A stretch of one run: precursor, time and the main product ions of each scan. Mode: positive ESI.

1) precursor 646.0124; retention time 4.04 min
	(644.115 7)
	(644.005 100)
	(643.908 9)
	(641.973 9)
	(611.043 9)
	(603.021 7)
	(602.040 10)
	(589.180 8)
	(561.156 8)
	(541.997 10)
	(536.799 7)
	(531.264 8)
	(523.331 8)
	(508.150 8)
	(455.985 8)
	(435.125 7)
	(432.814 7)
	(340.945 7)
	(318.991 7)
	(295.187 7)
	(249.041 8)
	(227.987 7)

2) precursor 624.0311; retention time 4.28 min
	(624.032 2)
	(622.029 100)
	(558.014 4)
	(541.006 2)
	(540.004 12)
	(477.987 5)
	(475.991 3)
	(455.985 3)
	(415.969 2)
	(413.975 2)
	(393.969 3)
	(351.958 1)
	(331.952 2)
	(289.942 1)

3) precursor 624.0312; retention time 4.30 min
	(624.032 2)
	(622.029 100)
	(558.014 4)
	(541.006 2)
	(540.004 13)
	(477.987 5)
	(475.991 3)
	(455.985 3)
	(415.970 2)
	(413.974 2)
	(393.968 3)
	(351.958 1)
	(331.952 2)
	(289.940 1)

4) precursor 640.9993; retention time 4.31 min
	(603.024 25)
	(602.018 100)
	(582.011 15)
	(562.009 18)
	(540.003 9)
	(521.998 8)
	(518.005 12)
	(479.976 8)
	(477.989 10)
	(455.980 10)
	(439.944 8)
	(390.981 8)
	(374.855 8)
	(373.962 9)
	(354.144 8)
	(351.957 14)
	(320.986 8)
	(317.984 9)
	(300.012 8)
	(290.977 8)
	(212.916 7)
	(125.996 8)

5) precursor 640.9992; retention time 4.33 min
	(637.967 12)
	(622.049 10)
	(617.968 11)
	(604.027 11)
	(603.022 20)
	(602.020 100)
	(598.208 10)
	(582.020 10)
	(540.005 19)
	(519.985 21)
	(518.001 10)
	(507.120 9)
	(496.979 9)
	(456.053 12)
	(433.009 10)
	(371.978 10)
	(337.102 10)
	(332.222 10)
	(308.004 10)
	(270.969 11)
	(168.004 9)
	(117.973 9)

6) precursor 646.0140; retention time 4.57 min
	(646.012 9)
	(644.009 100)
	(607.172 10)
	(604.755 8)
	(566.735 9)
	(536.265 9)
	(513.150 9)
	(486.966 9)
	(424.940 10)
	(422.914 9)
	(372.999 11)
	(343.180 9)
	(335.243 8)
	(325.223 9)
	(316.079 10)
	(315.211 10)
	(290.978 10)
	(290.920 8)
	(273.942 9)
	(186.959 8)
	(166.074 10)
	(140.857 14)

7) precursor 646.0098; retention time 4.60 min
	(644.008 100)
	(605.029 7)
	(602.008 8)
	(538.173 8)
	(530.811 7)
	(530.275 7)
	(522.000 12)
	(507.178 7)
	(483.800 8)
	(483.665 11)
	(482.668 11)
	(471.320 9)
	(470.139 9)
	(465.748 7)
	(465.307 8)
	(460.956 7)
	(423.904 8)
	(411.163 9)
	(402.128 9)
	(364.996 8)
	(354.904 7)
	(224.986 8)

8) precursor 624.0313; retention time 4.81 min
	(624.032 2)
	(622.029 100)
	(558.014 4)
	(541.005 2)
	(540.004 13)
	(477.988 5)
	(475.991 3)
	(455.985 2)
	(415.970 2)
	(413.975 2)
	(393.968 3)
	(351.958 1)
	(331.951 1)
	(289.943 1)

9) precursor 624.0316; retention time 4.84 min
	(624.031 2)
	(622.029 100)
	(558.014 4)
	(541.006 2)
	(540.004 12)
	(477.988 5)
	(475.992 3)
	(455.984 3)
	(415.970 2)
	(413.975 1)
	(393.969 3)
	(351.958 1)
	(331.952 2)
	(289.942 1)

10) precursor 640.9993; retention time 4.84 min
	(637.965 11)
	(617.960 10)
	(603.023 13)
	(602.020 100)
	(601.865 8)
	(582.013 17)
	(562.002 10)
	(540.005 16)
	(519.011 8)
	(507.107 8)
	(499.997 17)
	(498.000 11)
	(462.810 8)
	(454.005 9)
	(439.982 9)
	(393.964 19)
	(353.954 8)
	(350.938 8)
	(339.215 8)
	(291.969 7)
	(227.987 7)
	(161.983 8)

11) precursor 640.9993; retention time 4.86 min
	(641.008 8)
	(617.956 11)
	(603.033 20)
	(602.018 100)
	(583.030 10)
	(582.011 17)
	(562.007 10)
	(559.937 8)
	(542.008 13)
	(540.003 11)
	(538.001 11)
	(518.013 13)
	(497.883 9)
	(456.998 13)
	(455.991 12)
	(436.449 12)
	(419.145 9)
	(367.952 8)
	(366.653 8)
	(297.987 8)
	(247.935 10)
	(189.956 10)

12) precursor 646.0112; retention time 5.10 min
	(646.007 7)
	(644.007 100)
	(643.021 8)
	(642.552 7)
	(618.050 9)
	(497.994 8)
	(492.165 11)
	(438.944 6)
	(404.931 9)
	(386.146 8)
	(374.882 7)
	(373.202 9)
	(371.748 7)
	(364.863 7)
	(361.257 8)
	(345.209 7)
	(344.198 7)
	(337.197 10)
	(334.912 7)
	(313.202 6)
	(305.956 6)
	(303.880 6)

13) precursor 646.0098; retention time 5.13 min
	(644.119 10)
	(644.007 100)
	(606.066 8)
	(602.016 7)
	(582.027 8)
	(541.012 8)
	(539.991 8)
	(435.822 11)
	(405.171 9)
	(400.957 9)
	(391.170 8)
	(383.934 9)
	(383.234 12)
	(361.178 7)
	(359.250 8)
	(339.220 9)
	(322.954 9)
	(316.928 10)
	(310.976 8)
	(303.115 8)
	(210.943 7)
	(152.056 7)

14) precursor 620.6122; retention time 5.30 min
	(559.017 4)
	(558.013 35)
	(541.007 11)
	(540.004 100)
	(478.986 4)
	(477.987 40)
	(475.991 23)
	(457.980 6)
	(455.984 16)
	(415.971 12)
	(413.975 15)
	(395.964 5)
	(393.968 25)
	(373.961 5)
	(353.953 5)
	(351.958 9)
	(333.948 5)
	(331.952 12)
	(291.936 5)
	(290.925 6)
	(289.941 7)
	(287.945 6)

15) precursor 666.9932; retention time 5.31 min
	(645.443 4)
	(623.026 16)
	(622.151 6)
	(622.025 100)
	(559.016 4)
	(558.005 9)
	(545.646 3)
	(544.374 4)
	(540.001 17)
	(477.988 5)
	(475.999 5)
	(455.974 5)
	(434.951 4)
	(402.064 4)
	(398.838 4)
	(391.972 3)
	(349.956 3)
	(331.969 3)
	(311.930 4)
	(310.948 4)
	(222.142 4)
	(214.937 4)

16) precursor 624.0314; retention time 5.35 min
	(624.031 2)
	(622.029 100)
	(558.014 5)
	(541.005 2)
	(540.004 13)
	(477.987 5)
	(475.991 3)
	(455.985 2)
	(415.969 2)
	(413.974 1)
	(393.968 3)
	(351.960 1)
	(331.951 2)
	(289.942 1)
	(269.936 1)

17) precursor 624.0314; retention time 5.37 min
	(624.031 2)
	(622.029 100)
	(558.013 4)
	(541.005 2)
	(540.004 12)
	(477.987 5)
	(475.991 3)
	(455.985 3)
	(415.971 2)
	(413.975 2)
	(393.969 3)
	(351.958 1)
	(331.952 2)
	(289.941 1)

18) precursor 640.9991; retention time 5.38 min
	(637.962 9)
	(618.982 6)
	(604.029 6)
	(603.018 15)
	(602.107 10)
	(602.017 100)
	(582.007 19)
	(540.996 10)
	(540.007 15)
	(519.999 7)
	(457.973 7)
	(455.982 8)
	(395.953 6)
	(358.147 6)
	(352.049 6)
	(312.014 6)
	(309.002 6)
	(289.951 7)
	(288.991 6)
	(282.954 6)
	(191.980 8)
	(143.022 6)

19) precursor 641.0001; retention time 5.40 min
	(603.026 24)
	(602.019 100)
	(597.950 9)
	(583.016 9)
	(582.006 17)
	(570.228 9)
	(562.010 16)
	(544.963 10)
	(540.975 9)
	(540.003 18)
	(520.021 14)
	(518.008 30)
	(511.908 9)
	(413.976 9)
	(375.028 9)
	(373.962 13)
	(366.885 9)
	(359.005 9)
	(330.001 9)
	(309.950 9)
	(300.001 9)
	(251.954 10)

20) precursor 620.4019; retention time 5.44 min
	(558.014 31)
	(541.006 10)
	(540.004 100)
	(478.986 4)
	(477.988 35)
	(475.991 21)
	(457.983 5)
	(455.986 17)
	(415.970 11)
	(413.975 13)
	(395.965 5)
	(393.968 21)
	(373.963 5)
	(353.955 7)
	(351.957 9)
	(333.948 4)
	(331.951 15)
	(329.956 4)
	(309.951 4)
	(291.936 5)
	(289.943 7)
	(287.944 4)

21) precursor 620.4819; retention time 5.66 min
	(558.014 35)
	(541.006 10)
	(540.004 100)
	(478.987 5)
	(477.987 45)
	(475.991 24)
	(457.980 7)
	(455.984 21)
	(415.971 16)
	(413.975 15)
	(393.969 22)
	(373.962 5)
	(353.954 5)
	(351.957 10)
	(333.947 5)
	(331.952 13)
	(329.956 5)
	(292.923 5)
	(291.937 7)
	(290.925 4)
	(289.941 9)
	(269.936 5)

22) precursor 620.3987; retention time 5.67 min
	(558.014 28)
	(541.007 10)
	(540.004 100)
	(477.987 37)
	(475.990 21)
	(457.981 8)
	(455.985 18)
	(415.970 15)
	(413.975 16)
	(395.965 4)
	(393.969 25)
	(373.961 4)
	(353.953 7)
	(352.944 4)
	(351.959 7)
	(333.948 4)
	(331.952 11)
	(291.936 4)
	(290.925 5)
	(289.943 7)
	(287.945 5)
	(269.934 4)

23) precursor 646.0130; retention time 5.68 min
	(644.092 12)
	(644.007 100)
	(606.296 10)
	(542.831 10)
	(520.013 8)
	(488.297 10)
	(484.828 9)
	(478.203 8)
	(477.316 9)
	(463.795 8)
	(449.826 9)
	(411.320 8)
	(395.174 9)
	(375.772 9)
	(373.337 8)
	(370.856 9)
	(366.920 9)
	(339.208 9)
	(333.194 8)
	(279.218 9)
	(261.104 8)
	(112.077 9)

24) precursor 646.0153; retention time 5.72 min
	(644.006 100)
	(642.753 7)
	(631.205 7)
	(602.010 6)
	(599.147 8)
	(561.467 7)
	(544.235 7)
	(525.006 6)
	(509.962 8)
	(494.103 9)
	(469.182 7)
	(433.174 9)
	(423.159 7)
	(419.198 9)
	(364.950 9)
	(359.242 6)
	(353.176 9)
	(339.210 7)
	(338.059 8)
	(337.194 10)
	(323.219 9)
	(291.164 11)

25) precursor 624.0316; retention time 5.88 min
	(624.031 2)
	(622.028 100)
	(558.015 3)
	(541.006 1)
	(540.004 12)
	(477.987 5)
	(475.991 3)
	(455.985 3)
	(415.971 2)
	(413.975 2)
	(393.969 3)
	(351.958 1)
	(331.951 2)

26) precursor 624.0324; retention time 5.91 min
	(624.031 2)
	(622.029 100)
	(558.015 5)
	(541.005 1)
	(540.004 12)
	(477.987 5)
	(475.991 3)
	(455.985 3)
	(415.971 2)
	(413.975 2)
	(393.969 4)
	(351.958 1)
	(331.953 2)
	(289.942 1)

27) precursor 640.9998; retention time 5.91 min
	(604.031 15)
	(603.021 20)
	(602.020 100)
	(583.010 12)
	(582.015 34)
	(543.165 12)
	(540.005 12)
	(517.992 18)
	(461.183 12)
	(448.503 11)
	(381.970 12)
	(373.965 13)
	(371.982 12)
	(365.243 12)
	(336.949 12)
	(334.291 17)
	(303.911 12)
	(288.943 11)
	(270.979 11)
	(248.916 14)
	(188.013 13)
	(155.180 19)

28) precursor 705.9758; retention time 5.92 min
	(705.976 100)
	(704.013 17)
	(685.965 17)
	(665.970 15)
	(645.002 35)
	(644.005 96)
	(622.016 13)
	(603.019 16)
	(602.018 95)
	(582.019 33)
	(581.174 16)
	(553.951 14)
	(539.987 12)
	(518.998 12)
	(511.939 14)
	(508.070 16)
	(472.793 18)
	(460.841 20)
	(421.187 12)
	(329.388 14)
	(322.030 12)
	(143.038 15)

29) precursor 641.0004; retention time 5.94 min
	(622.030 16)
	(617.975 13)
	(610.876 13)
	(604.022 19)
	(603.027 30)
	(602.020 100)
	(582.011 15)
	(562.008 19)
	(550.542 13)
	(542.030 15)
	(519.999 13)
	(492.942 13)
	(443.931 13)
	(393.020 17)
	(373.975 15)
	(371.973 18)
	(339.007 15)
	(337.197 13)
	(334.894 13)
	(297.994 12)
	(270.008 12)
	(186.962 16)

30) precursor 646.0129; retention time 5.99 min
	(644.008 100)
	(627.455 8)
	(605.112 11)
	(603.143 10)
	(579.173 12)
	(512.835 8)
	(481.931 11)
	(464.219 11)
	(429.171 8)
	(420.897 9)
	(411.175 8)
	(384.847 7)
	(383.222 8)
	(377.999 10)
	(328.999 7)
	(324.070 9)
	(323.219 10)
	(315.956 8)
	(282.847 10)
	(241.801 8)
	(229.981 12)
	(209.928 10)

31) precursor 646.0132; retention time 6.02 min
	(646.014 6)
	(644.154 10)
	(644.092 12)
	(644.008 100)
	(606.057 9)
	(604.018 6)
	(602.008 9)
	(583.006 6)
	(543.174 8)
	(521.165 7)
	(505.841 6)
	(479.943 6)
	(475.819 7)
	(444.144 9)
	(354.118 8)
	(337.212 8)
	(319.062 8)
	(313.213 12)
	(310.864 7)
	(300.984 7)
	(293.104 6)
	(268.951 7)

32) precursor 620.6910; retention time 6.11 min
	(558.014 33)
	(541.007 11)
	(540.004 100)
	(477.987 39)
	(475.991 18)
	(457.981 7)
	(455.986 19)
	(415.971 13)
	(413.975 16)
	(395.964 4)
	(393.969 21)
	(373.962 4)
	(353.954 6)
	(351.957 10)
	(333.945 4)
	(331.952 12)
	(329.958 4)
	(291.937 5)
	(290.926 5)
	(289.941 7)
	(287.945 4)
	(269.934 5)

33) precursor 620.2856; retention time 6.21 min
	(558.014 33)
	(541.005 11)
	(540.004 100)
	(478.986 4)
	(477.987 41)
	(475.992 22)
	(457.981 7)
	(455.985 19)
	(415.971 16)
	(413.975 15)
	(395.964 4)
	(393.969 22)
	(353.953 5)
	(351.958 9)
	(349.961 5)
	(331.952 12)
	(329.955 4)
	(291.938 5)
	(290.925 4)
	(289.942 9)
	(287.946 4)
	(269.935 6)

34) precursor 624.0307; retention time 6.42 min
	(624.032 2)
	(622.029 100)
	(558.014 4)
	(541.006 1)
	(540.004 11)
	(477.988 5)
	(475.991 3)
	(455.985 2)
	(415.970 2)
	(413.975 2)
	(393.968 4)
	(351.958 1)
	(331.952 2)
	(289.940 1)

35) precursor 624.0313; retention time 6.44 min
	(624.032 2)
	(622.029 100)
	(558.014 5)
	(541.005 2)
	(540.005 13)
	(477.988 5)
	(475.991 3)
	(455.984 2)
	(415.971 2)
	(413.975 2)
	(393.968 4)
	(351.957 1)
	(331.951 2)
	(289.941 1)

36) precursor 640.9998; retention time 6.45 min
	(641.002 9)
	(637.975 11)
	(622.023 9)
	(605.036 9)
	(603.021 21)
	(602.019 100)
	(563.008 9)
	(562.007 15)
	(542.012 9)
	(539.990 14)
	(538.000 15)
	(518.001 14)
	(480.784 9)
	(455.986 18)
	(415.965 9)
	(413.973 9)
	(393.973 12)
	(374.052 9)
	(373.959 12)
	(332.948 9)
	(307.997 10)
	(101.991 9)

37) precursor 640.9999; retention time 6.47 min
	(637.972 21)
	(619.963 27)
	(603.024 26)
	(602.020 100)
	(582.012 14)
	(562.020 16)
	(541.022 19)
	(540.805 13)
	(540.008 23)
	(517.997 17)
	(455.984 13)
	(434.499 14)
	(431.142 13)
	(350.968 16)
	(331.791 17)
	(330.023 15)
	(327.993 14)
	(312.795 18)
	(267.941 13)
	(244.921 17)
	(191.953 15)
	(187.188 13)

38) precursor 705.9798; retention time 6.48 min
	(705.979 53)
	(704.003 15)
	(679.960 13)
	(677.981 11)
	(669.998 11)
	(646.024 12)
	(645.013 13)
	(644.006 78)
	(639.940 13)
	(635.663 10)
	(622.018 15)
	(604.013 15)
	(603.939 11)
	(602.021 100)
	(508.863 13)
	(437.218 11)
	(382.833 11)
	(373.959 16)
	(318.207 16)
	(313.224 14)
	(187.942 10)
	(125.987 10)

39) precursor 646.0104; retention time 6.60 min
	(646.013 8)
	(644.111 7)
	(644.007 100)
	(643.434 9)
	(601.998 8)
	(582.036 11)
	(569.830 8)
	(552.119 8)
	(503.193 10)
	(502.761 8)
	(496.160 7)
	(492.831 8)
	(489.105 9)
	(489.065 8)
	(447.275 10)
	(376.994 10)
	(358.222 7)
	(356.073 9)
	(331.209 8)
	(278.892 8)
	(264.937 7)
	(210.023 8)

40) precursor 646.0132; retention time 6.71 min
	(644.009 100)
	(638.965 8)
	(619.638 9)
	(578.910 8)
	(567.029 8)
	(566.201 8)
	(541.984 10)
	(539.987 9)
	(470.837 8)
	(455.120 15)
	(449.139 8)
	(429.130 10)
	(428.841 10)
	(412.978 10)
	(408.916 9)
	(404.867 8)
	(402.798 9)
	(380.015 10)
	(359.864 11)
	(357.053 8)
	(235.037 9)
	(231.914 10)

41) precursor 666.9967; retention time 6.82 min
	(655.938 4)
	(623.025 10)
	(622.147 3)
	(622.024 100)
	(621.718 5)
	(541.096 3)
	(540.153 3)
	(540.074 3)
	(540.003 11)
	(529.072 4)
	(477.987 4)
	(475.994 3)
	(465.165 3)
	(455.990 4)
	(394.460 3)
	(373.967 3)
	(350.894 4)
	(290.920 3)
	(188.957 4)
	(165.951 3)
	(136.046 3)
	(135.030 3)

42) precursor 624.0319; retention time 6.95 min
	(624.031 2)
	(622.029 100)
	(558.014 4)
	(541.004 1)
	(540.004 12)
	(477.987 5)
	(475.992 3)
	(455.985 3)
	(415.970 2)
	(413.974 2)
	(393.968 3)
	(351.958 1)
	(331.951 2)

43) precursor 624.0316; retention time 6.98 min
	(624.031 2)
	(622.029 100)
	(558.014 4)
	(541.007 1)
	(540.004 12)
	(477.987 5)
	(475.992 3)
	(455.985 2)
	(415.970 2)
	(413.975 2)
	(393.969 3)
	(351.959 1)
	(331.952 2)
	(289.941 1)

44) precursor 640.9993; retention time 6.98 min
	(617.965 13)
	(603.022 13)
	(602.019 100)
	(582.013 14)
	(562.001 24)
	(538.008 12)
	(518.004 18)
	(475.993 15)
	(455.983 13)
	(412.970 12)
	(404.927 14)
	(395.973 12)
	(393.979 11)
	(390.769 12)
	(320.904 12)
	(268.921 11)
	(248.922 12)
	(243.935 12)
	(227.894 12)
	(168.000 11)
	(123.996 11)
	(105.990 12)

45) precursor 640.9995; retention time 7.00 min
	(603.020 9)
	(602.111 7)
	(602.019 100)
	(597.945 10)
	(582.026 7)
	(568.511 8)
	(542.035 7)
	(540.001 7)
	(539.012 8)
	(524.214 7)
	(518.101 8)
	(517.987 9)
	(463.687 9)
	(461.037 7)
	(457.975 7)
	(359.235 8)
	(316.949 10)
	(309.976 9)
	(308.988 9)
	(295.185 7)
	(290.967 9)
	(230.910 7)

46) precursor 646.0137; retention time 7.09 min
	(646.014 9)
	(644.010 100)
	(632.814 9)
	(621.469 8)
	(602.027 9)
	(571.796 10)
	(527.062 7)
	(516.221 10)
	(506.073 11)
	(494.969 8)
	(484.041 10)
	(435.303 9)
	(410.183 9)
	(408.840 7)
	(390.934 10)
	(361.401 11)
	(359.250 8)
	(355.814 10)
	(339.222 9)
	(336.934 8)
	(319.080 9)
	(271.961 9)

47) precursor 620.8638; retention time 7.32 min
	(558.014 30)
	(541.007 12)
	(540.004 100)
	(478.983 4)
	(477.987 40)
	(475.991 21)
	(457.981 6)
	(455.985 20)
	(415.971 15)
	(413.976 13)
	(393.969 21)
	(373.962 4)
	(353.954 5)
	(351.959 9)
	(333.948 4)
	(331.951 12)
	(311.945 4)
	(292.921 4)
	(290.925 5)
	(289.942 8)
	(287.943 4)
	(125.991 5)

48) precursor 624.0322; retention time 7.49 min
	(624.031 2)
	(622.029 100)
	(558.014 4)
	(541.005 1)
	(540.004 12)
	(477.987 4)
	(475.991 3)
	(455.986 3)
	(415.969 1)
	(413.975 2)
	(393.968 3)
	(351.958 1)
	(331.952 2)

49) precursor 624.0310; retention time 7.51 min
	(624.032 2)
	(622.029 100)
	(558.014 4)
	(541.006 1)
	(540.005 11)
	(477.988 5)
	(475.991 3)
	(455.985 2)
	(415.971 2)
	(413.975 2)
	(393.969 3)
	(351.958 2)
	(331.952 2)
	(289.942 1)

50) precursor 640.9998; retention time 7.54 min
	(639.110 10)
	(637.973 14)
	(619.959 9)
	(617.962 10)
	(604.025 16)
	(603.028 11)
	(602.019 100)
	(597.949 14)
	(562.011 13)
	(539.995 10)
	(537.999 13)
	(517.989 19)
	(455.995 14)
	(442.069 14)
	(407.972 11)
	(392.975 10)
	(371.965 21)
	(318.856 9)
	(283.944 9)
	(206.963 9)
	(153.045 9)
	(125.990 11)

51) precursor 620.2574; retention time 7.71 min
	(558.014 35)
	(541.006 11)
	(540.004 100)
	(477.988 37)
	(475.992 25)
	(457.981 7)
	(455.985 22)
	(415.970 16)
	(413.974 18)
	(395.963 5)
	(393.968 24)
	(391.972 5)
	(373.963 5)
	(353.955 5)
	(351.958 8)
	(331.952 13)
	(329.956 6)
	(291.937 5)
	(290.926 6)
	(289.942 8)
	(287.947 5)
	(269.935 5)

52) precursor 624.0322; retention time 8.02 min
	(624.031 2)
	(622.029 100)
	(558.014 4)
	(541.004 1)
	(540.005 12)
	(477.987 4)
	(475.991 2)
	(457.981 1)
	(455.985 3)
	(415.971 2)
	(413.975 2)
	(393.969 3)
	(351.958 1)
	(331.952 2)
	(289.942 1)

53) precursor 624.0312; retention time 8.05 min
	(624.031 2)
	(622.028 100)
	(558.014 4)
	(541.005 2)
	(540.004 13)
	(477.988 4)
	(475.991 3)
	(455.985 3)
	(415.971 2)
	(413.975 2)
	(393.969 3)
	(351.958 1)
	(331.953 1)
	(289.941 1)

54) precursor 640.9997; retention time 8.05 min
	(637.971 12)
	(622.021 17)
	(603.021 27)
	(602.020 100)
	(582.018 21)
	(561.996 13)
	(540.013 20)
	(539.058 11)
	(518.006 20)
	(510.528 16)
	(499.712 12)
	(477.981 11)
	(457.982 12)
	(449.194 11)
	(395.202 11)
	(319.005 13)
	(313.209 11)
	(310.987 14)
	(310.016 11)
	(245.935 10)
	(167.998 12)
	(158.964 15)

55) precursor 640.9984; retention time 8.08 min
	(637.966 13)
	(622.021 14)
	(619.971 12)
	(612.680 7)
	(603.027 9)
	(602.020 100)
	(582.008 11)
	(562.051 7)
	(562.004 9)
	(543.146 7)
	(455.987 9)
	(398.969 7)
	(394.977 8)
	(393.963 9)
	(377.033 7)
	(352.023 7)
	(342.878 7)
	(331.925 7)
	(294.112 8)
	(285.947 7)
	(254.773 8)
	(103.009 7)

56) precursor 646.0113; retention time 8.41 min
	(644.010 100)
	(643.903 8)
	(640.986 8)
	(639.410 10)
	(627.933 9)
	(602.065 8)
	(535.202 9)
	(532.736 8)
	(510.995 11)
	(509.280 9)
	(491.750 11)
	(485.143 9)
	(404.031 9)
	(386.845 8)
	(365.075 8)
	(342.235 8)
	(337.199 10)
	(331.205 13)
	(331.031 12)
	(317.962 9)
	(281.281 8)
	(228.969 9)

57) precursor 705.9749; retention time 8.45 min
	(705.978 100)
	(688.010 15)
	(677.985 16)
	(665.947 17)
	(660.983 15)
	(645.026 34)
	(644.013 83)
	(622.018 13)
	(614.113 17)
	(610.252 17)
	(603.023 16)
	(602.018 91)
	(582.006 16)
	(571.069 15)
	(539.996 15)
	(517.996 15)
	(470.177 18)
	(412.994 16)
	(373.978 20)
	(342.172 15)
	(337.204 15)
	(275.913 16)

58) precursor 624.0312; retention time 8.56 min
	(624.031 2)
	(622.028 100)
	(558.015 4)
	(541.006 2)
	(540.005 12)
	(477.987 5)
	(475.992 3)
	(455.985 2)
	(415.971 2)
	(413.975 2)
	(393.969 3)
	(351.958 1)
	(331.953 2)

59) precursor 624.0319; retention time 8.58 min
	(624.030 2)
	(622.029 100)
	(558.015 4)
	(541.005 2)
	(540.004 10)
	(477.988 4)
	(475.992 3)
	(457.979 1)
	(455.985 3)
	(415.969 2)
	(413.975 2)
	(393.970 3)
	(331.952 2)
	(269.935 1)

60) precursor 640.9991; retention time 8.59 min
	(638.010 23)
	(611.067 10)
	(603.020 19)
	(602.020 100)
	(586.794 10)
	(582.016 11)
	(562.032 9)
	(555.243 9)
	(540.004 31)
	(538.009 13)
	(520.000 13)
	(506.149 9)
	(477.979 13)
	(448.389 13)
	(392.964 12)
	(343.236 9)
	(343.166 11)
	(319.215 9)
	(307.979 12)
	(271.071 10)
	(265.976 10)
	(228.965 11)

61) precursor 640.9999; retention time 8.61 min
	(637.965 16)
	(603.017 54)
	(602.026 100)
	(582.015 25)
	(542.008 16)
	(538.016 17)
	(529.200 16)
	(519.985 18)
	(518.001 23)
	(514.727 15)
	(455.989 16)
	(378.056 17)
	(350.380 15)
	(332.980 16)
	(331.954 23)
	(294.934 15)
	(293.969 18)
	(280.974 19)
	(273.149 15)
	(240.773 15)
	(194.121 15)
	(188.005 16)

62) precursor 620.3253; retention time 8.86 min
	(559.018 5)
	(558.014 31)
	(541.006 11)
	(540.004 100)
	(477.987 43)
	(475.991 26)
	(457.981 7)
	(455.985 21)
	(416.953 5)
	(415.971 14)
	(413.975 13)
	(395.965 5)
	(393.968 23)
	(353.953 5)
	(351.958 10)
	(331.953 12)
	(291.937 5)
	(290.926 5)
	(289.941 9)
	(287.947 5)
	(269.934 5)
	(125.990 5)

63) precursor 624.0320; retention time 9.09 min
	(624.030 2)
	(622.028 100)
	(558.013 5)
	(541.007 2)
	(540.005 13)
	(477.988 5)
	(475.991 3)
	(457.982 1)
	(455.985 3)
	(415.971 2)
	(413.975 2)
	(393.969 3)
	(351.959 1)
	(331.952 2)
	(289.941 1)

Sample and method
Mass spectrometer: maXis
Method: aqueous extract, maXis
Run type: blank
Title: Human dataset
